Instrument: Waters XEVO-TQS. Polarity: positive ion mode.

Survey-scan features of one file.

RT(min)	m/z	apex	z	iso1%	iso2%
9.07	371.447	1.9e7	-	-	-
9.07	370.807	1.6e7	-	-	-
9.07	365.557	1.5e7	-	-	-
9.07	152.962	1.3e7	-	-	-
9.07	71.308	1.2e7	-	-	-
9.07	241.142	1.2e7	-	-	-
9.07	437.396	1.2e7	-	-	-
9.07	177.041	1.1e7	-	-	-
9.09	69.194	1.3e7	-	-	-
9.09	319.134	1.1e7	-	-	-
9.11	427.152	2.2e7	-	-	-
9.11	371.191	2.1e7	-	-	-
9.11	138.681	1.2e7	-	-	-
9.11	146.814	1.2e7	-	-	-
9.11	396.995	1.1e7	-	-	-
9.11	496.236	1.1e7	-	-	-
9.12	370.871	1.7e7	-	-	-
9.12	317.149	1.4e7	-	-	-
9.12	120.813	1.4e7	-	-	-
9.12	147.134	1.3e7	-	-	-
9.12	152.898	1.1e7	-	-	-
9.12	145.149	1.1e7	-	-	-
9.12	393.217	1.1e7	-	-	-
9.14	215.271	1.4e7	-	-	-
9.14	94.620	1.4e7	-	-	-
9.14	145.085	1.4e7	-	-	-
9.14	279.498	1.2e7	-	-	-
9.16	371.127	2.0e7	-	-	-
9.16	370.999	1.9e7	-	-	-
9.16	370.935	1.7e7	-	-	-
9.16	85.141	1.5e7	-	-	-
9.16	138.873	1.4e7	-	-	-
9.16	324.193	1.4e7	-	-	-
9.16	429.329	1.3e7	-	-	-
9.16	88.920	1.3e7	-	-	-
9.16	165.193	1.3e7	-	-	-
9.16	153.090	1.3e7	-	-	-
9.16	240.821	1.3e7	-	-	-
9.16	165.065	1.3e7	-	-	-
9.16	109.222	1.2e7	-	-	-
